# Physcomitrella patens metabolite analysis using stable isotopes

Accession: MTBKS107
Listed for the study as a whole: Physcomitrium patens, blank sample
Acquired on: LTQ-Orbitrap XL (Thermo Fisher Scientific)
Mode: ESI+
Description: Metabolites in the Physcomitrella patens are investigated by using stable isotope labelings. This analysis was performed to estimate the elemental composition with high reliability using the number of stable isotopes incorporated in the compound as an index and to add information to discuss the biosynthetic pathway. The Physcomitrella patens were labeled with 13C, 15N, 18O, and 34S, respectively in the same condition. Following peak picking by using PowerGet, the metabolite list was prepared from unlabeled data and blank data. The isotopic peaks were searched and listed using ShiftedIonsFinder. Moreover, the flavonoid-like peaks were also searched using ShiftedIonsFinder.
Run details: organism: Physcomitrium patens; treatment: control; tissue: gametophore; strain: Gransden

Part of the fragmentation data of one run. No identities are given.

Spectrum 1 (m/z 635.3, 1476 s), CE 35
619.1	100
617.2	2
609.2	4
591.4	3

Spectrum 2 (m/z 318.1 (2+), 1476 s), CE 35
472.1	3
454.2	2
309.2	100
304.2	23
295.3	6
164.1	5
138.1	2

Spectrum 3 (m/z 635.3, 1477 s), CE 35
618.3	30
617.2	100
607.2	3
589.2	4
472.3	2

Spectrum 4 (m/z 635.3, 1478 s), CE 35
618.2	100
608.2	3
590.3	4

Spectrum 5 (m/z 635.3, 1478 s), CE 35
619.2	100
617.4	3
609.2	4
591.3	3

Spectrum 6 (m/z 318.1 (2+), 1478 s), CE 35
472.2	2
309.2	100
304.3	18
295.2	5
164.1	3

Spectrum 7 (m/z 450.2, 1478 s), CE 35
432.1	100
414.9	7
414.1	3
321.2	20
311.1	73
309.1	25
303.1	60
285.2	5
182.1	4
164.1	4

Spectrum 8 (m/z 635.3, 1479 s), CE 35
618.3	31
617.2	100
607.2	5
590.3	2
589.2	5
472.2	3

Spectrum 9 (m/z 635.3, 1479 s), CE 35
618.2	100
608.3	5
590.5	4
589.8	3
473.2	3

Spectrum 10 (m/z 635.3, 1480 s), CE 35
619.1	100
609.2	6
591.3	6
474.3	3

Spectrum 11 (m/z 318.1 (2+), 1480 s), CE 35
472.2	4
468.2	2
454.2	2
309.3	100
304.3	37
295.2	7
164.2	6
138.2	4

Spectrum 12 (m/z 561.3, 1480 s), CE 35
543.2	100
525.2	11

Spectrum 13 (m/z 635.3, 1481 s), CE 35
618.2	31
617.2	100
608.3	3
607.1	10
590.3	3
589.3	10
498.0	3
480.2	3
472.2	7
454.2	3

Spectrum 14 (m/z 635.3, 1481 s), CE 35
618.2	100
608.3	10
607.7	3
590.5	9
589.8	3
481.3	2
473.2	5
472.2	2
455.2	3

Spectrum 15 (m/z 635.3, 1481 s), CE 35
619.3	100
618.6	17
617.2	3
609.3	17
591.2	14
482.3	2
474.3	6
473.4	4
472.3	4
456.3	3

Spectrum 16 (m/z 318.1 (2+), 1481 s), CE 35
472.1	9
470.2	3
454.2	5
444.3	4
309.3	100
304.2	63
300.2	3
295.4	15
164.1	14
138.1	5

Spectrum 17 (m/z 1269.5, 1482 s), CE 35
1252.2	49
1251.3	100
1250.6	31
1233.5	60
1188.6	65
1114.4	18
782.1	23
635.1	34
617.0	20
455.2	23

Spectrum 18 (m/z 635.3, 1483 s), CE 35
618.2	35
617.2	100
608.3	4
607.2	21
590.3	7
589.2	16
498.2	4
480.1	5
472.2	12
454.3	4

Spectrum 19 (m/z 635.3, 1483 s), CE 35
618.2	100
608.3	16
607.7	5
590.4	12
589.8	4
499.2	3
481.3	3
473.3	8
472.3	4
455.3	3

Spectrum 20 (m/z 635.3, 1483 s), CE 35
619.1	100
609.3	16
608.4	4
591.3	14
590.5	3
474.3	5
473.2	5
472.2	3
456.3	3
414.2	3

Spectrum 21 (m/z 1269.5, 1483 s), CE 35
1251.2	100
1250.1	43
1205.4	10
1132.3	17
1107.8	13
994.3	12
780.3	11
753.4	13
635.1	10
616.9	20

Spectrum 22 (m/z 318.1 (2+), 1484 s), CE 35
472.2	11
470.2	5
454.2	5
444.2	5
398.2	3
309.3	100
304.3	84
295.2	16
164.1	17
138.2	7

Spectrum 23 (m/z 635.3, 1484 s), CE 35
618.2	32
617.2	100
608.2	6
607.2	21
590.4	8
589.2	17
498.1	5
480.2	5
472.2	12
454.2	5

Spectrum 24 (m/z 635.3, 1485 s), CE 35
618.2	100
608.2	20
607.5	3
590.3	17
589.6	3
499.2	3
481.3	4
473.2	8
472.3	4
455.3	4

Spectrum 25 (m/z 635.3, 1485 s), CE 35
619.3	100
618.3	7
609.1	23
601.2	3
591.4	16
482.3	3
474.3	8
473.2	4
472.2	4
456.3	3

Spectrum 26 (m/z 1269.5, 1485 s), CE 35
1251.1	100
1232.6	16
1191.7	20
1105.7	20
1104.3	29
932.4	48
798.6	16
767.0	17
635.1	27
480.1	17

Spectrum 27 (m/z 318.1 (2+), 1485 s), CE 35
472.1	11
470.1	5
454.2	7
444.3	6
309.2	100
304.3	91
300.3	3
295.3	21
164.1	17
138.1	7

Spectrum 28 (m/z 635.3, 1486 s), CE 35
618.2	32
617.2	100
608.2	6
607.2	20
590.4	6
589.2	16
498.1	5
480.2	5
472.2	14
454.3	5

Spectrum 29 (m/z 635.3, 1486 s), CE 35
618.2	100
608.1	25
600.3	3
590.3	18
499.2	3
481.2	4
473.2	8
472.2	4
455.2	4

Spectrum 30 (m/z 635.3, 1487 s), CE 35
619.3	100
618.4	33
609.3	24
608.3	10
591.3	18
590.5	7
474.2	9
473.2	6
472.4	6
456.3	4

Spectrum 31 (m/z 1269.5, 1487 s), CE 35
1251.4	100
1250.2	52
1232.8	86
1225.3	39
1223.0	65
1032.3	94
964.3	68
739.5	46
708.7	56
636.5	39

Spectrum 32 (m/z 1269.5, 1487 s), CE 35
1251.4	9
1250.4	5
635.2	100
617.3	20
607.0	2
589.4	5
571.3	3
498.2	2
480.2	7
472.1	3

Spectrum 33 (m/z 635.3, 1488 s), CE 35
618.2	32
617.2	100
608.3	8
607.2	21
590.4	8
589.2	21
498.2	7
480.1	5
472.2	13
454.1	5

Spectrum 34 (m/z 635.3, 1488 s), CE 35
618.2	100
608.4	17
607.8	7
600.2	3
590.3	19
499.2	4
481.2	3
473.2	10
472.2	4
455.2	4

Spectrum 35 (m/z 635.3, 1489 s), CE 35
619.3	100
618.4	44
609.2	23
608.4	13
591.3	19
590.4	8
482.3	5
474.3	8
473.3	12
472.2	5

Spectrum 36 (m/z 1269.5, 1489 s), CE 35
1251.2	100
1205.9	60
1189.5	37
1148.3	48
1102.3	67
1045.2	50
1026.8	57
782.5	41
679.1	55
635.5	47

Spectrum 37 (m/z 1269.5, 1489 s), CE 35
1252.2	5
1250.8	7
1250.0	2
636.3	3
635.2	100
617.3	14
607.2	3
589.4	7
480.2	4
454.3	3

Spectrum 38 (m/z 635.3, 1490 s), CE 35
618.2	31
617.3	100
608.3	7
607.2	24
590.3	7
589.2	20
498.1	5
480.1	5
472.2	14
454.2	6

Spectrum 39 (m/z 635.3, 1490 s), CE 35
618.2	100
608.3	23
607.5	4
590.3	22
589.6	4
499.2	3
481.1	4
473.3	10
472.3	4
455.4	4

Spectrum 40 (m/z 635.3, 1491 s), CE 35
619.1	100
609.2	20
608.4	5
591.4	19
590.5	5
500.2	4
474.3	8
473.2	5
472.3	4
456.3	3

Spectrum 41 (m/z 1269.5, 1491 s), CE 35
1251.3	100
1238.3	59
1233.1	25
1131.7	22
1102.6	21
1101.6	38
1090.4	59
921.9	35
750.3	33
635.0	40

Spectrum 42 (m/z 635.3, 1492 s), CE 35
618.2	32
617.2	100
608.3	8
607.1	27
590.3	10
589.2	20
498.1	5
480.2	5
472.2	14
454.2	5

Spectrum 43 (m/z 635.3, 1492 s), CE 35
618.2	100
608.3	25
600.4	3
590.2	27
499.1	5
481.3	4
473.2	11
472.4	7
471.2	3
455.3	5

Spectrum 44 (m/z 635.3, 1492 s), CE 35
619.3	100
618.5	38
617.7	9
609.2	29
608.4	12
591.3	28
590.3	9
474.2	11
473.2	10
472.2	6

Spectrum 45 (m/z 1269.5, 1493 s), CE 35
1251.4	100
1250.6	29
1233.7	29
1225.3	26
1177.4	20
1106.6	12
1103.2	16
1090.1	19
1019.3	13
826.4	23

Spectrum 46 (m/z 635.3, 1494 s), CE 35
618.2	31
617.2	100
608.2	10
607.1	28
590.3	11
589.2	27
498.2	6
480.2	6
472.3	15
454.2	8

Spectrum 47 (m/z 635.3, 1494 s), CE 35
618.2	100
608.2	30
600.2	3
590.2	28
499.2	5
481.3	4
473.2	10
472.4	7
471.2	3
455.2	5

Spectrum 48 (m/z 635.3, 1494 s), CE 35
619.1	100
609.3	20
608.7	10
591.4	23
590.4	4
500.2	4
474.2	9
473.2	6
472.2	5
456.3	4

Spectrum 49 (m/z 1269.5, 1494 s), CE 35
1251.5	100
1250.0	35
1238.6	16
1237.5	21
1225.4	34
1189.9	12
1102.2	13
767.4	18
689.3	12
635.0	42

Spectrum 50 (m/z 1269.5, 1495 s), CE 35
1251.6	2
1250.8	5
635.2	100
617.3	19
607.1	2
589.5	5
480.3	4
454.4	3
398.3	3

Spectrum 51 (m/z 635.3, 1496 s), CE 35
618.2	29
617.3	100
608.3	8
607.2	25
590.3	9
589.3	25
498.1	6
472.1	14
470.2	6
454.2	6

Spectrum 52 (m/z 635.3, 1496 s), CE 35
618.2	100
608.1	28
600.4	3
590.2	27
499.2	4
481.2	4
473.2	9
472.4	6
471.2	3
455.3	6

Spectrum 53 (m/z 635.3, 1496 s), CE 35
619.3	100
618.5	32
617.7	7
609.2	28
608.3	11
591.3	25
590.4	9
474.3	11
473.3	9
472.4	7

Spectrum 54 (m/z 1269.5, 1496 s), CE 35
1251.3	100
1232.3	14
1225.4	12
1223.1	21
1182.3	13
1177.3	10
1089.2	9
1021.3	7
941.4	8
635.1	10

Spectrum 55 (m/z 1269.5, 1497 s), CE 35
1252.8	4
1251.8	9
1250.8	5
635.3	100
634.7	7
617.5	10
616.9	6
589.3	8
571.4	4
454.2	4

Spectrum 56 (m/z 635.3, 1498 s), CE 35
618.3	37
617.2	100
608.2	9
607.2	28
590.3	10
589.2	25
498.2	6
480.2	5
472.2	17
454.2	6

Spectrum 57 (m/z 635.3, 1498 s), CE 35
618.2	100
608.3	25
607.5	4
590.3	26
499.2	4
481.2	4
473.2	12
472.4	5
471.3	3
455.3	6

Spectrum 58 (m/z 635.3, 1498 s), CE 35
619.3	100
618.6	12
609.1	33
591.3	24
590.6	5
500.2	6
474.2	12
473.2	6
472.3	4
456.3	5

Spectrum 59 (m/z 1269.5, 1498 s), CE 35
1252.6	17
1251.5	100
1250.0	17
1233.3	30
1206.7	13
1074.1	21
1059.9	18
1019.1	18
635.2	54
588.9	14

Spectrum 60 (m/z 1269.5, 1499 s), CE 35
1252.1	9
1251.3	27
1250.2	4
1104.6	3
635.2	100
617.3	26
607.2	7
589.2	7
472.3	4
454.3	5

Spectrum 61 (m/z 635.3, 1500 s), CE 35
618.3	29
617.2	100
608.2	8
607.2	24
590.2	9
589.3	20
498.2	6
480.2	4
472.2	14
454.3	5

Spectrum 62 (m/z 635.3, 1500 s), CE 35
618.2	100
608.3	24
607.6	4
600.3	3
590.3	22
499.1	4
481.3	4
473.2	9
472.4	7
455.4	5

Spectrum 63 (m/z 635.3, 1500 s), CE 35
619.2	100
618.5	25
609.3	21
608.6	14
591.3	21
590.4	6
500.3	5
474.3	10
473.2	8
472.3	5

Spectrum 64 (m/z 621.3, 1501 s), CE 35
603.3	100
585.3	8
577.0	21
559.2	8
484.3	66
483.3	4
468.2	9
458.3	14
398.3	22
380.2	7

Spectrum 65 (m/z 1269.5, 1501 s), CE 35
1251.2	100
1250.1	27
1233.1	17
1113.6	18
1106.4	14
891.7	12
635.2	14
634.5	16
617.6	22
599.4	15

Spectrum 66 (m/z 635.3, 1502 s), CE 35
618.2	27
617.2	100
608.2	7
607.3	21
590.4	7
589.3	19
498.2	5
480.2	5
472.3	15
454.2	6

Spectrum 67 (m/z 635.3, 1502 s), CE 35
618.2	100
608.2	30
600.3	2
590.2	22
499.2	4
481.3	4
473.2	11
472.3	6
471.2	3
455.3	5

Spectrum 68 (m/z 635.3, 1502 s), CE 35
619.2	100
609.4	24
608.6	4
591.5	16
590.8	6
500.3	5
474.3	8
473.4	5
472.4	4
456.2	4

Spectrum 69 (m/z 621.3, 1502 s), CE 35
603.2	100
585.4	10
577.2	13
576.4	5
559.3	11
484.3	49
468.3	8
458.4	9
398.3	30
380.3	10

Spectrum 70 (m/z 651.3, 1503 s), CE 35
633.1	100
623.3	7
615.3	3
605.3	5
514.2	2
498.2	2
488.2	3
472.3	3
470.2	3

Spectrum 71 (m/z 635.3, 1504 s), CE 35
618.2	29
617.2	100
608.4	5
607.2	25
590.3	7
589.2	17
498.1	5
480.2	5
472.3	14
454.2	5

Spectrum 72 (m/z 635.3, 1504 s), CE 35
618.2	100
608.3	26
607.3	3
590.3	20
589.5	3
499.2	3
481.3	4
473.3	11
472.4	6
455.3	4

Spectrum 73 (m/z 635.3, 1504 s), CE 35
619.2	100
609.1	27
601.3	2
591.2	21
500.2	4
474.3	11
473.1	5
472.1	4
456.3	3
455.4	3

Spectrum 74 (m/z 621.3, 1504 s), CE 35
603.2	100
585.3	7
577.3	14
559.3	13
484.3	26
468.2	5
458.2	6
440.2	4
398.2	21
380.2	5

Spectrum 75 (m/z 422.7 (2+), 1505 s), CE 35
626.3	2
625.2	9
413.7	3
408.9	100
340.4	2
220.1	7

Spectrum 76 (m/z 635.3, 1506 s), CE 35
618.3	31
617.2	100
608.3	7
607.2	26
590.2	7
589.2	17
498.1	5
480.2	4
472.2	13
454.2	6

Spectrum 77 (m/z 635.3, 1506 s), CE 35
618.1	100
608.2	23
607.4	4
590.2	20
589.4	2
499.1	3
481.3	3
473.3	10
472.3	7
455.2	4

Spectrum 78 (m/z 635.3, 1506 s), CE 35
619.2	100
609.2	25
608.4	4
591.2	19
500.3	4
482.4	3
474.3	9
473.2	5
472.2	3
456.3	3

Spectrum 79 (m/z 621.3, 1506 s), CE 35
603.2	100
585.4	6
577.3	13
559.2	14
484.1	26
468.3	5
458.2	7
440.3	5
398.2	23
380.2	5

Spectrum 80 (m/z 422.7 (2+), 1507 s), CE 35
625.2	8
413.7	4
408.9	100
404.2	2
220.1	6

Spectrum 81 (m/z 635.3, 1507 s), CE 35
618.2	30
617.2	100
608.3	7
607.2	23
590.3	6
589.2	15
498.1	5
480.2	4
472.1	14
454.2	4

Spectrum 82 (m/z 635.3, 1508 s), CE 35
618.2	100
608.4	21
607.7	8
600.2	2
590.2	21
499.1	3
481.2	4
473.2	10
472.3	6
455.2	5

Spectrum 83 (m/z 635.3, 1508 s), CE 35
619.2	100
609.3	24
608.5	4
591.3	18
500.2	6
482.3	3
474.2	9
473.2	5
472.2	4
456.3	4

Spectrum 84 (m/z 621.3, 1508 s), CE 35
603.2	100
585.2	5
577.3	13
575.3	3
559.3	12
484.1	17
468.3	6
458.2	6
440.2	7
398.2	19

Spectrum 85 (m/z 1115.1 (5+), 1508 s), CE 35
1369.0	37
1368.3	28
1364.5	40
1356.2	34
1352.7	100
1348.6	27
1331.5	33
1330.5	26
1327.3	27
1080.9	33

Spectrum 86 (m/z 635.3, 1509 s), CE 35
618.2	25
617.2	100
608.3	7
607.2	22
590.3	7
589.3	16
498.1	5
480.2	4
472.2	12
454.2	5

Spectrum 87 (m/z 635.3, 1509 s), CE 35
618.2	100
608.4	20
607.7	7
590.2	21
499.2	3
481.3	4
473.3	7
472.4	6
455.3	4
454.2	2

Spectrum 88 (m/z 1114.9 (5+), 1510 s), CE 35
1368.7	64
1364.9	61
1356.4	51
1352.7	100
1352.0	64
1331.7	39
1327.4	49
1312.8	31
1279.0	32
1081.2	55

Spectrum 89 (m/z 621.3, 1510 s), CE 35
603.2	100
585.2	5
577.2	16
576.4	4
559.3	14
484.3	13
468.2	5
458.2	5
440.1	7
398.3	13

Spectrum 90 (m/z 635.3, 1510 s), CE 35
619.2	100
609.2	20
608.4	4
591.4	12
590.8	4
500.3	5
474.3	8
473.2	5
472.2	3
456.3	4

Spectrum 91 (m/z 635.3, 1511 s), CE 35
618.2	25
617.3	100
608.2	6
607.3	19
606.7	4
590.3	7
589.2	12
498.1	5
472.2	11
454.2	4

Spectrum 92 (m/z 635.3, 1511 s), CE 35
618.2	100
608.1	25
600.2	2
590.2	18
499.2	3
481.3	3
473.3	10
472.3	4
471.3	2
455.3	4

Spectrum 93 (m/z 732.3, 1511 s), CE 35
714.3	2
444.4	100

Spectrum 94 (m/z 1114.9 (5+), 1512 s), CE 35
1368.9	25
1368.3	32
1365.0	33
1356.4	25
1352.5	100
1348.2	23
1331.6	25
1330.5	33
1327.5	37
1080.9	27

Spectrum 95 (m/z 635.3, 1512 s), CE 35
619.2	100
609.2	27
601.3	3
591.3	14
590.6	3
500.3	5
474.3	7
473.3	5
472.2	3
456.3	3

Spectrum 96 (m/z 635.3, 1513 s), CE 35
618.3	27
617.2	100
608.2	6
607.3	20
590.2	5
589.2	12
498.1	4
480.2	3
472.2	10
454.3	3

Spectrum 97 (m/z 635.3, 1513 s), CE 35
618.2	100
617.5	14
608.3	26
607.4	5
590.3	13
589.7	4
481.1	4
473.3	10
472.2	4
455.2	4

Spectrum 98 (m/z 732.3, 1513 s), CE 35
444.2	100

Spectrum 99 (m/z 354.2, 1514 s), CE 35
336.0	100
318.0	3

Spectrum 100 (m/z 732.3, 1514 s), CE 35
715.3	2
714.3	3
445.3	24
444.3	100
